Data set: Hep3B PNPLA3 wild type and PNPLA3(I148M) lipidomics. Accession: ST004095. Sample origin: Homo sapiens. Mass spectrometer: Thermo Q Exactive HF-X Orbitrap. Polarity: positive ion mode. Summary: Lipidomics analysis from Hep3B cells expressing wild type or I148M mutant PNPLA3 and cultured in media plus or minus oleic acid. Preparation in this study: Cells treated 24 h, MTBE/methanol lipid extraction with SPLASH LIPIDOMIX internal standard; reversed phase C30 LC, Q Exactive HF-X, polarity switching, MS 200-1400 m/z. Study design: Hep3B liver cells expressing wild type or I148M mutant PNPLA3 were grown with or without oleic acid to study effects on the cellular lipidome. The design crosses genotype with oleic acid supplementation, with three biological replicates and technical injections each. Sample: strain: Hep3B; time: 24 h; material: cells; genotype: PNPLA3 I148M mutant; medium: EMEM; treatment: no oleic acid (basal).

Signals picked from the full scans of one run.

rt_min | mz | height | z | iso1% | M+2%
21.63 | 399.251 | 5.0e5 | - | - | -
21.64 | 577.519 | 5.8e6 | 1 | 44 | -
21.64 | 914.887 | 4.3e6 | - | - | -
21.64 | 898.915 | 4.1e6 | - | - | -
21.64 | 899.906 | 2.6e6 | - | - | -
21.64 | 915.902 | 2.4e6 | - | - | -
21.64 | 967.880 | 1.9e6 | - | - | -
21.64 | 384.326 | 1.3e6 | - | - | -
21.65 | 1775.609 | 3.0e6 | - | - | -
21.65 | 512.301 | 7.8e5 | - | - | -
21.67 | 922.875 | 5.3e6 | 1 | 54 | 28
21.67 | 888.523 | 4.3e6 | - | - | -
21.67 | 873.243 | 4.2e6 | - | - | -
21.67 | 874.230 | 2.6e6 | - | - | -
21.67 | 889.538 | 2.6e6 | - | - | -
21.67 | 220.204 | 1.5e6 | - | - | -
21.67 | 220.210 | 1.4e6 | - | - | -
21.67 | 220.455 | 1.1e6 | - | - | -
21.67 | 732.550 | 9.3e5 | - | - | -
21.67 | 746.563 | 8.4e5 | - | - | -
21.67 | 903.819 | 8.2e5 | - | - | -
21.67 | 681.595 | 7.3e5 | - | - | -
21.68 | 551.503 | 5.4e6 | 1 | 41 | -
21.68 | 1010.911 | 4.6e6 | - | - | -
21.68 | 546.284 | 5.9e5 | - | - | -
21.70 | 758.680 | 4.9e6 | - | - | -
21.70 | 1339.280 | 4.2e6 | - | - | -
21.70 | 383.367 | 3.8e6 | 1 | 30 | -
21.70 | 759.675 | 3.2e6 | - | - | -
21.70 | 1532.436 | 2.5e6 | - | - | -
21.70 | 1353.298 | 2.3e6 | - | - | -
21.70 | 663.608 | 1.7e6 | - | - | -
21.70 | 214.447 | 1.7e6 | - | - | -
21.70 | 381.352 | 1.3e6 | - | - | -
21.72 | 1990.971 | 5.7e6 | 1 | 165 | 107
21.72 | 1316.297 | 5.2e6 | - | - | -
21.72 | 972.895 | 4.8e6 | 1 | 80 | 31
21.72 | 1300.263 | 4.7e6 | 1 | 84 | -
21.72 | 680.635 | 2.2e6 | - | - | -
21.72 | 496.421 | 1.0e6 | - | - | -
21.72 | 681.484 | 9.1e5 | - | - | -
21.73 | 674.672 | 5.4e6 | - | - | -
21.73 | 214.451 | 2.5e6 | - | - | -
21.73 | 1951.866 | 2.2e6 | - | - | -
21.73 | 1331.230 | 2.2e6 | 1 | 89 | -
21.73 | 386.378 | 1.8e6 | - | - | -
21.73 | 241.195 | 1.1e6 | - | - | -
21.73 | 468.389 | 8.2e5 | - | - | -
21.75 | 247.242 | 6.7e6 | 1 | 19 | -
21.75 | 233.226 | 6.4e6 | 1 | 21 | -
21.75 | 217.195 | 4.3e6 | 1 | 22 | -
21.75 | 261.258 | 4.0e6 | - | - | -
21.75 | 313.289 | 3.3e6 | 1 | 32 | -
21.75 | 1975.879 | 2.9e6 | - | - | -
21.75 | 299.273 | 2.4e6 | - | - | -
21.75 | 285.258 | 2.2e6 | - | - | -
21.75 | 219.760 | 1.9e6 | - | - | -
21.75 | 327.304 | 1.9e6 | - | - | -
21.75 | 760.676 | 1.8e6 | - | - | -
21.75 | 255.211 | 1.8e6 | - | - | -
21.75 | 219.872 | 1.5e6 | - | - | -
21.75 | 219.984 | 9.3e5 | - | - | -
21.76 | 273.258 | 6.8e6 | 1 | 18 | -
21.76 | 229.195 | 6.6e6 | 1 | 24 | -
21.76 | 203.179 | 5.6e6 | 1 | 22 | -
21.76 | 201.164 | 5.3e6 | 1 | 19 | -
21.76 | 219.211 | 4.8e6 | - | - | -
21.76 | 651.607 | 3.5e6 | 1 | 44 | -
21.76 | 245.226 | 2.4e6 | - | - | -
21.76 | 1352.294 | 2.3e6 | - | - | -
21.76 | 235.242 | 1.8e6 | - | - | -
21.76 | 207.211 | 1.6e6 | - | - | -
21.76 | 271.242 | 1.2e6 | - | - | -
21.76 | 219.649 | 1.1e6 | - | - | -
21.76 | 329.803 | 1.0e6 | - | - | -
21.76 | 231.211 | 9.0e5 | - | - | -
21.78 | 371.434 | 4.9e6 | - | - | -
21.78 | 367.287 | 4.8e6 | - | - | -
21.78 | 205.195 | 2.3e6 | - | - | -
21.78 | 218.978 | 2.3e6 | - | - | -
21.78 | 221.226 | 2.1e6 | - | - | -
21.78 | 219.089 | 1.8e6 | - | - | -
21.78 | 372.446 | 1.5e6 | - | - | -
21.78 | 218.866 | 1.5e6 | - | - | -
21.78 | 368.280 | 1.5e6 | - | - | -
21.78 | 1354.301 | 1.3e6 | - | - | -
21.79 | 673.589 | 3.2e6 | 1 | 37 | -
21.79 | 1324.182 | 3.1e6 | 1 | 117 | -
21.79 | 689.564 | 1.3e6 | - | - | -
21.79 | 743.677 | 8.3e5 | - | - | -
21.82 | 1951.878 | 2.6e6 | 1 | 81 | -
21.82 | 1062.943 | 2.3e6 | 1 | 82 | -
21.82 | 664.457 | 2.2e6 | - | - | -
21.82 | 925.820 | 1.4e6 | - | - | -
21.82 | 999.914 | 8.4e5 | - | - | -
21.83 | 1300.263 | 5.0e6 | 1 | 107 | 41
21.83 | 1276.193 | 2.8e6 | 1 | 92 | -
21.83 | 1925.859 | 2.4e6 | - | - | -
21.83 | 1397.282 | 1.5e6 | 1 | 81 | -
21.83 | 725.611 | 9.8e5 | - | - | -
21.83 | 892.834 | 6.5e5 | - | - | -
21.83 | 314.325 | 5.8e5 | - | - | -
21.85 | 1036.926 | 3.8e6 | - | - | -
21.85 | 659.513 | 5.3e5 | - | - | -
21.86 | 1896.761 | 4.1e6 | 1 | 128 | -
21.86 | 210.306 | 4.0e6 | - | - | -
21.86 | 1272.155 | 3.5e6 | 1 | 113 | 50
21.86 | 1931.821 | 3.2e6 | 1 | 159 | -
21.86 | 210.417 | 3.1e6 | - | - | -
21.86 | 210.194 | 2.7e6 | 3 | 59 | -
21.86 | 210.312 | 2.0e6 | - | - | -
21.86 | 737.696 | 1.7e6 | 1 | 64 | 82
21.86 | 210.424 | 1.3e6 | - | - | -
21.86 | 369.487 | 1.2e6 | - | - | -
21.86 | 210.201 | 1.2e6 | 3 | 55 | -
21.86 | 369.410 | 1.2e6 | - | - | -
21.86 | 512.416 | 8.5e5 | - | - | -
21.86 | 367.336 | 7.8e5 | - | - | -
21.86 | 685.659 | 5.3e5 | - | - | -
21.88 | 663.454 | 3.9e6 | - | - | -
21.88 | 993.936 | 2.9e6 | 1 | 91 | -
21.88 | 1034.912 | 2.6e6 | 1 | 71 | -
21.88 | 725.688 | 2.4e6 | 1 | 48 | -
21.88 | 369.395 | 1.7e6 | - | - | -
21.88 | 369.223 | 1.6e6 | 1 | 27 | -
21.88 | 864.838 | 1.4e6 | 1 | 59 | -
21.88 | 723.511 | 1.3e6 | - | - | -
21.88 | 1005.857 | 1.2e6 | - | - | -
21.88 | 672.526 | 9.7e5 | - | - | -
21.88 | 591.570 | 7.6e5 | - | - | -
21.88 | 688.521 | 6.7e5 | - | - | -
21.88 | 895.800 | 6.2e5 | - | - | -
21.88 | 1012.868 | 5.1e5 | - | - | -
21.89 | 729.656 | 3.6e6 | 1 | 70 | 23
21.89 | 1995.851 | 1.9e6 | 1 | 156 | -
21.89 | 899.804 | 1.3e6 | - | - | -
21.89 | 702.537 | 1.1e6 | - | - | -
21.89 | 1290.207 | 7.9e5 | 1 | 78 | -
21.89 | 698.644 | 6.7e5 | - | - | -
21.89 | 350.326 | 6.4e5 | - | - | -
21.91 | 751.636 | 6.6e6 | 1 | 58 | 23
21.91 | 1475.328 | 6.0e6 | 1 | 106 | 65
21.91 | 838.821 | 1.8e6 | 1 | 61 | -
21.91 | 680.480 | 1.7e6 | - | - | -
21.91 | 301.289 | 1.6e6 | - | - | -
21.91 | 1377.225 | 1.4e6 | - | - | -
21.91 | 767.610 | 1.4e6 | 1 | 66 | -
21.91 | 438.379 | 1.0e6 | - | - | -
21.91 | 1905.801 | 9.5e5 | 1 | 162 | -
21.91 | 739.573 | 7.5e5 | - | - | -
21.91 | 850.785 | 7.4e5 | - | - | -
21.91 | 1028.916 | 7.0e5 | - | - | -
21.91 | 1424.301 | 5.9e5 | - | - | -
21.92 | 1037.929 | 3.2e6 | - | - | -
21.92 | 384.370 | 3.0e6 | - | - | -
21.92 | 1281.219 | 2.3e6 | 1 | 93 | 46
21.92 | 285.242 | 1.0e6 | - | - | -
21.94 | 991.865 | 2.6e6 | 1 | 72 | 21
21.94 | 1385.283 | 1.2e6 | 1 | 131 | 70
21.94 | 1042.936 | 1.1e6 | 1 | 69 | -
21.94 | 1007.842 | 7.0e5 | 1 | 67 | -
21.94 | 603.535 | 5.0e5 | - | - | -
21.95 | 1016.921 | 3.6e6 | 1 | 89 | 25
21.95 | 687.631 | 3.5e6 | 1 | 34 | -
21.95 | 981.823 | 3.0e6 | 1 | 71 | 16
21.95 | 577.519 | 1.9e6 | - | - | -
21.95 | 1002.942 | 1.2e6 | - | - | -
21.95 | 1904.762 | 1.1e6 | - | - | -
21.95 | 659.600 | 7.5e5 | - | - | -
21.95 | 1000.909 | 6.2e5 | - | - | -
21.97 | 371.369 | 2.0e6 | - | - | -
21.97 | 1935.844 | 1.5e6 | - | - | -
21.97 | 1278.207 | 1.4e6 | 1 | 74 | -
21.97 | 719.649 | 1.1e6 | - | - | -
21.97 | 952.243 | 1.0e6 | - | - | -
21.97 | 969.667 | 9.9e5 | - | - | -
21.97 | 760.584 | 9.2e5 | - | - | -
21.97 | 1947.849 | 8.7e5 | 1 | 120 | -
21.97 | 670.651 | 7.5e5 | 1 | 64 | -
21.97 | 1973.865 | 7.3e5 | 1 | 101 | -
21.97 | 1877.741 | 7.1e5 | 1 | 127 | 94
21.97 | 1300.192 | 7.1e5 | 1 | 103 | -
21.97 | 953.234 | 6.5e5 | - | - | -
21.97 | 397.383 | 6.1e5 | - | - | -
21.97 | 970.683 | 5.9e5 | - | - | -
21.98 | 1295.235 | 6.7e6 | 1 | 96 | 52
21.98 | 1310.253 | 3.6e6 | 1 | 49 | -
21.98 | 1335.266 | 2.5e6 | 1 | 99 | 42
21.98 | 656.634 | 1.7e6 | 1 | 58 | -
21.98 | 1959.853 | 1.6e6 | 1 | 131 | -
21.98 | 876.801 | 1.1e6 | 1 | 82 | -
21.98 | 703.655 | 9.5e5 | - | - | -
21.98 | 1326.205 | 8.5e5 | 1 | 96 | 63
21.98 | 713.655 | 8.3e5 | 1 | 65 | -
21.98 | 1574.484 | 7.7e5 | 1 | 49 | -
22.00 | 1347.266 | 6.3e6 | 1 | 107 | 51
22.00 | 1012.924 | 6.0e6 | 1 | 70 | -
22.00 | 661.613 | 3.8e6 | 1 | 48 | -
22.00 | 551.503 | 1.4e6 | 1 | 36 | -
22.00 | 1986.870 | 8.6e5 | - | - | -
22.00 | 1304.224 | 8.4e5 | 1 | 71 | -
22.00 | 1425.311 | 7.4e5 | 1 | 85 | -
22.00 | 1988.876 | 6.0e5 | - | - | -
22.00 | 687.603 | 5.3e5 | - | - | -
22.00 | 233.716 | 5.0e5 | - | - | -
22.01 | 1437.312 | 5.6e6 | 1 | 113 | 68
22.01 | 777.652 | 5.2e6 | 1 | 54 | 16
22.01 | 1411.297 | 3.5e6 | 1 | 116 | 56
22.01 | 755.670 | 1.3e6 | - | - | -
22.01 | 828.723 | 1.0e6 | 1 | 45 | -
22.01 | 1599.495 | 1.0e6 | 1 | 117 | 72
22.01 | 989.865 | 8.0e5 | - | - | -
22.01 | 639.582 | 7.3e5 | - | - | -
22.01 | 926.575 | 7.0e5 | - | - | -
22.01 | 935.794 | 6.8e5 | - | - | -
22.01 | 1033.967 | 6.5e5 | 1 | 104 | -
22.03 | 1527.361 | 4.2e6 | 1 | 123 | 74
22.03 | 955.809 | 2.5e6 | 1 | 75 | 30
22.03 | 1689.544 | 2.3e6 | 1 | 127 | 73
22.03 | 633.582 | 2.0e6 | 1 | 37 | -
22.03 | 793.626 | 1.5e6 | 1 | 51 | -
22.03 | 605.550 | 1.4e6 | 1 | 51 | -
22.03 | 935.773 | 1.1e6 | - | - | -
22.03 | 935.972 | 8.5e5 | - | - | -
22.03 | 943.298 | 8.0e5 | 1 | 57 | -
22.03 | 903.821 | 6.9e5 | - | - | -
22.03 | 708.665 | 5.3e5 | - | - | -
22.04 | 990.906 | 3.9e6 | 1 | 75 | 33
22.04 | 1554.378 | 2.9e6 | 1 | 50 | -
22.04 | 1553.373 | 1.6e6 | - | - | -
22.04 | 1463.328 | 1.5e6 | 1 | 82 | -
22.04 | 1715.557 | 1.2e6 | 1 | 101 | 67
22.04 | 1851.728 | 1.1e6 | 1 | 104 | 63
22.04 | 383.331 | 8.6e5 | - | - | -
22.04 | 537.535 | 8.3e5 | - | - | -
22.04 | 512.301 | 6.6e5 | - | - | -
22.04 | 408.368 | 6.6e5 | - | - | -
22.06 | 668.617 | 1.9e6 | - | - | -
22.06 | 803.668 | 1.6e6 | 1 | 67 | -
22.06 | 700.607 | 1.5e6 | - | - | -
22.06 | 282.279 | 1.1e6 | - | - | -
22.06 | 578.522 | 9.2e5 | - | - | -
22.06 | 717.613 | 8.5e5 | - | - | -
22.06 | 214.447 | 8.0e5 | - | - | -
22.06 | 1050.945 | 5.6e5 | 1 | 86 | -
22.06 | 670.631 | 5.3e5 | - | - | -
22.07 | 635.597 | 4.4e6 | 1 | 44 | -
22.07 | 607.566 | 4.3e6 | 1 | 45 | -
22.07 | 734.681 | 1.7e6 | 1 | 47 | -
22.07 | 658.596 | 1.7e6 | - | - | -
22.07 | 1825.711 | 1.1e6 | 1 | 126 | 95
22.07 | 902.817 | 1.0e6 | - | - | -
22.07 | 761.699 | 7.9e5 | - | - | -
22.07 | 313.274 | 5.1e5 | - | - | -
22.09 | 964.890 | 6.6e6 | 1 | 57 | 33
22.09 | 579.535 | 3.6e6 | 1 | 42 | -
22.09 | 929.793 | 3.4e6 | 1 | 66 | 35
22.09 | 951.909 | 1.2e6 | 1 | 36 | -
22.09 | 1799.695 | 1.2e6 | 1 | 139 | -
22.09 | 909.761 | 9.6e5 | - | - | -
22.09 | 916.929 | 8.5e5 | - | - | -
22.09 | 760.695 | 7.8e5 | - | - | -
22.09 | 352.246 | 7.6e5 | - | - | -
22.09 | 371.368 | 7.6e5 | - | - | -
22.09 | 504.041 | 7.4e5 | - | - | -
22.09 | 290.269 | 5.6e5 | - | - | -
22.09 | 1215.004 | 5.4e5 | - | - | -
22.09 | 227.212 | 5.1e5 | - | - | -
22.10 | 748.698 | 1.2e6 | 1 | 51 | -
22.10 | 1283.232 | 1.0e6 | 1 | 114 | -
22.10 | 1022.914 | 8.3e5 | 1 | 61 | -
22.10 | 1547.466 | 7.9e5 | 1 | 86 | -
22.10 | 909.951 | 7.1e5 | - | - | -
22.10 | 731.667 | 5.7e5 | - | - | -
22.10 | 527.435 | 5.2e5 | - | - | -
22.12 | 1000.928 | 6.7e6 | 1 | 74 | 37
22.12 | 1933.837 | 1.3e6 | 1 | 145 | 104
22.12 | 1024.926 | 1.2e6 | 1 | 64 | -
22.12 | 969.891 | 5.8e5 | - | - | -
22.12 | 549.487 | 5.7e5 | - | - | -
22.13 | 1295.235 | 6.1e6 | 1 | 102 | 45
22.13 | 656.634 | 1.3e6 | 1 | 49 | -
22.13 | 1300.190 | 9.8e5 | 1 | 111 | -
22.15 | 979.866 | 1.5e6 | 1 | 68 | 24
22.15 | 1361.283 | 1.2e6 | 1 | 115 | 57
22.15 | 1030.937 | 6.4e5 | 1 | 82 | 30
22.15 | 864.838 | 5.0e5 | - | - | -
22.18 | 953.851 | 1.3e6 | 1 | 61 | -
22.18 | 1004.923 | 6.0e5 | - | - | -
22.19 | 1090.973 | 8.6e5 | 1 | 75 | 39
22.21 | 998.911 | 7.3e5 | - | - | -
22.21 | 786.712 | 6.9e5 | 1 | 79 | -
22.22 | 313.143 | 1.3e6 | - | - | -
22.24 | 403.233 | 7.6e5 | - | - | -
22.24 | 942.885 | 6.0e5 | - | - | -
22.25 | 1047.983 | 4.1e6 | 1 | 90 | 34
22.25 | 1349.282 | 4.0e6 | 1 | 98 | 57
22.25 | 1380.247 | 3.5e6 | 1 | 125 | 59
22.25 | 243.211 | 3.3e6 | - | - | -
22.25 | 1358.271 | 3.2e6 | 1 | 92 | 46
22.25 | 257.226 | 2.3e6 | 1 | 27 | -
22.25 | 287.273 | 1.8e6 | 1 | 27 | -
22.25 | 259.242 | 1.8e6 | - | - | -
22.25 | 215.180 | 1.8e6 | - | - | -
22.25 | 752.691 | 1.6e6 | 1 | 54 | 18
22.25 | 233.226 | 1.2e6 | - | - | -
22.25 | 229.195 | 1.1e6 | - | - | -
22.25 | 203.180 | 1.1e6 | - | - | -
22.25 | 247.242 | 1.1e6 | - | - | -
22.25 | 371.437 | 1.0e6 | - | - | -
22.25 | 367.284 | 1.0e6 | - | - | -
22.25 | 679.637 | 1.0e6 | 1 | 53 | -
22.25 | 600.468 | 9.6e5 | - | - | -
22.25 | 219.211 | 9.2e5 | - | - | -
22.25 | 565.567 | 8.6e5 | - | - | -
22.25 | 1396.227 | 7.9e5 | 1 | 81 | 48
22.25 | 918.884 | 7.8e5 | 1 | 56 | -
22.25 | 261.258 | 6.5e5 | - | - | -
22.25 | 1390.330 | 5.2e5 | - | - | -
22.25 | 640.586 | 5.1e5 | - | - | -
22.28 | 722.681 | 5.4e6 | 1 | 63 | 22
22.28 | 1401.313 | 4.1e6 | 1 | 137 | 77
22.28 | 892.869 | 3.5e6 | 1 | 58 | 21
22.28 | 619.602 | 1.0e6 | 1 | 42 | -
22.30 | 1036.927 | 2.9e6 | 1 | 66 | -
22.30 | 1064.958 | 2.5e6 | 1 | 85 | 34
22.30 | 1019.896 | 8.5e5 | 1 | 82 | -
22.30 | 927.834 | 6.0e5 | - | - | -
22.30 | 978.908 | 5.2e5 | - | - | -
22.31 | 753.652 | 7.3e5 | 1 | 65 | -
22.33 | 1038.941 | 4.5e6 | 1 | 77 | 40
22.33 | 993.883 | 3.8e6 | 1 | 75 | 25
22.33 | 866.854 | 3.3e6 | 1 | 69 | 21
22.33 | 1044.953 | 1.9e6 | 1 | 61 | -
22.33 | 593.587 | 1.8e6 | 1 | 41 | -
22.33 | 1453.345 | 1.2e6 | 1 | 123 | 68
22.33 | 1009.857 | 1.1e6 | 1 | 83 | -
22.33 | 1355.242 | 5.1e5 | - | - | -
22.34 | 1352.295 | 9.4e5 | - | - | -
22.36 | 338.342 | 1.4e6 | - | - | -
22.36 | 273.185 | 1.0e6 | - | - | -
22.36 | 637.624 | 6.3e5 | - | - | -
22.36 | 674.620 | 5.5e5 | - | - | -
22.37 | 419.315 | 3.8e6 | 1 | 27 | -
22.37 | 391.284 | 1.5e6 | - | - | -
22.37 | 779.668 | 1.4e6 | 1 | 65 | -
22.37 | 367.284 | 8.0e5 | - | - | -
22.37 | 204.098 | 7.8e5 | - | - | -
22.37 | 371.437 | 7.1e5 | - | - | -
22.37 | 757.687 | 7.1e5 | - | - | -
22.37 | 661.613 | 6.4e5 | - | - | -
22.37 | 231.093 | 6.0e5 | - | - | -
22.37 | 205.195 | 6.0e5 | - | - | -
22.38 | 243.211 | 3.2e6 | 1 | 16 | -
22.38 | 257.226 | 2.8e6 | 1 | 27 | -
22.38 | 287.273 | 2.6e6 | 1 | 20 | -
22.38 | 215.179 | 2.2e6 | - | - | -
22.38 | 273.258 | 1.8e6 | - | - | -
22.38 | 247.242 | 1.7e6 | 1 | 22 | -
22.38 | 1021.967 | 1.7e6 | 1 | 94 | 50
22.38 | 219.650 | 1.6e6 | - | - | -
22.38 | 229.195 | 1.5e6 | - | - | -
22.38 | 233.226 | 1.4e6 | - | - | -
22.38 | 737.696 | 1.3e6 | - | - | -
22.38 | 203.180 | 1.3e6 | - | - | -
22.38 | 219.761 | 1.2e6 | - | - | -
22.38 | 201.164 | 1.1e6 | - | - | -
22.38 | 802.734 | 1.1e6 | - | - | -
22.38 | 217.195 | 1.1e6 | - | - | -
22.38 | 219.538 | 1.1e6 | 3 | 53 | -
22.38 | 219.211 | 1.1e6 | 3 | 44 | -
22.38 | 261.258 | 1.0e6 | - | - | -
22.38 | 214.447 | 1.0e6 | - | - | -
22.38 | 313.289 | 8.3e5 | - | - | -
22.38 | 1380.296 | 7.8e5 | - | - | -
22.38 | 245.226 | 7.2e5 | - | - | -
22.38 | 219.656 | 6.6e5 | - | - | -
22.38 | 386.378 | 6.4e5 | - | - | -
22.38 | 285.257 | 6.3e5 | - | - | -
22.38 | 219.768 | 5.6e5 | - | - | -
22.38 | 367.336 | 5.3e5 | - | - | -
22.40 | 1328.218 | 4.4e6 | 1 | 97 | 49
22.40 | 1980.848 | 2.6e6 | 1 | 144 | 109
22.40 | 259.242 | 1.9e6 | 1 | 24 | -
22.40 | 256.263 | 8.7e5 | - | - | -
22.40 | 727.675 | 7.2e5 | 1 | 36 | -
22.40 | 371.316 | 7.1e5 | - | - | -
22.40 | 1641.544 | 7.1e5 | 1 | 107 | 51
22.40 | 691.579 | 5.3e5 | - | - | -
22.40 | 716.631 | 5.0e5 | - | - | -
22.41 | 603.535 | 5.0e5 | - | - | -
22.43 | 1012.927 | 5.0e6 | 1 | 71 | -
22.43 | 383.367 | 1.8e6 | 1 | 39 | -
22.44 | 689.644 | 1.7e6 | 1 | 50 | -
22.44 | 1363.298 | 1.4e6 | 1 | 97 | 71
22.44 | 1615.527 | 1.1e6 | 1 | 107 | 64
22.46 | 1018.937 | 4.6e6 | 1 | 68 | 24
22.46 | 577.519 | 1.9e6 | 1 | 41 | -
22.46 | 1908.791 | 9.3e5 | 1 | 66 | -
22.46 | 1337.283 | 8.5e5 | 1 | 85 | 46
